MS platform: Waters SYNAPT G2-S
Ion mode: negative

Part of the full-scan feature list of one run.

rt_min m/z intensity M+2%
10.25 116.928 4.2e3 -
10.25 141.923 3.8e2 -
10.25 507.274 3.2e2 -
10.25 438.961 3.0e2 -
10.28 370.176 7.3e2 -
10.28 217.854 3.2e2 -
10.28 180.956 3.2e2 -
10.30 140.939 1.6e3 -
10.30 197.950 5.3e2 -
10.30 118.926 2.9e2 -
10.31 109.933 5.0e2 -
10.31 206.967 3.5e2 -
10.33 669.457 5.9e2 -
10.33 435.204 5.8e2 -
10.33 191.950 4.7e2 -
10.33 145.051 2.4e2 -
10.35 205.966 9.9e2 -
10.35 183.950 6.5e2 -
10.35 222.841 3.6e2 -
10.35 218.986 3.1e2 -
10.35 438.956 3.1e2 -
10.35 232.977 3.0e2 -
10.37 838.586 3.8e2 -
10.37 131.036 3.5e2 -
10.37 124.945 3.3e2 -
10.40 200.858 8.2e2 -
10.43 125.928 5.3e2 -
10.43 168.989 4.1e2 -
10.43 384.186 2.7e2 -
10.46 341.147 2.6e2 -
10.48 437.221 5.5e2 -
10.48 435.209 3.6e2 -
10.48 198.945 3.5e2 -
10.48 293.181 3.0e2 -
10.50 258.991 5.1e2 -
10.51 874.610 3.3e2 -
10.58 369.302 4.4e2 -
10.62 251.132 2.5e2 -
10.65 383.190 2.4e4 8
10.65 409.310 1.7e3 -
10.65 283.265 9.9e2 -
10.65 381.195 9.4e2 -
10.65 228.981 4.0e2 -
10.65 401.000 2.6e2 -
10.66 118.925 3.4e2 -
10.68 232.976 3.2e2 -
10.70 836.581 2.6e3 9
10.70 409.205 4.1e2 -
10.70 327.127 3.7e2 -
10.70 106.041 3.4e2 -
10.70 301.159 2.7e2 -
10.71 437.221 7.4e2 -
10.71 862.597 5.9e2 -
10.73 293.178 2.6e2 -
10.73 193.086 2.5e2 -
10.75 391.225 3.4e2 -
10.77 862.601 3.4e2 -
10.77 776.558 2.8e2 -
10.78 776.568 2.6e2 -
10.80 168.002 3.7e2 -
10.80 904.568 2.9e2 -
10.83 228.980 2.9e2 -
10.85 467.284 6.1e2 -
10.85 200.987 4.7e2 -
10.85 383.322 3.6e2 -
10.85 863.608 3.1e2 -
10.85 325.182 2.9e2 -
10.88 309.177 3.0e2 -
10.91 371.162 6.0e2 -
10.91 130.041 4.8e2 -
10.91 350.126 4.0e2 -
10.91 405.066 3.2e2 -
10.91 387.137 3.1e2 -
10.91 349.108 3.1e2 -
10.93 265.148 5.7e4 4
10.93 333.135 1.7e3 -
10.95 279.162 4.8e2 -
10.95 323.107 3.0e2 -
10.97 365.072 3.8e2 -
11.06 320.934 2.5e2 -
11.06 134.036 2.5e2 -
11.13 307.158 2.8e2 -
11.15 381.173 4.4e2 -
11.19 433.238 3.2e2 -
11.21 422.984 5.0e2 -
11.21 391.229 2.7e2 -
11.23 836.589 7.6e2 -
11.25 309.174 1.5e4 -
11.25 377.161 5.8e2 -
11.28 381.177 3.4e2 -
11.30 120.056 3.3e2 -
11.30 193.087 2.6e2 -
11.31 279.163 3.2e3 6
11.33 312.172 2.9e2 -
11.38 309.102 5.4e2 -
11.38 384.195 2.8e2 -
11.38 422.987 2.6e2 -
11.41 205.014 3.6e2 -
11.41 198.945 2.6e2 -
11.43 397.332 6.0e2 -
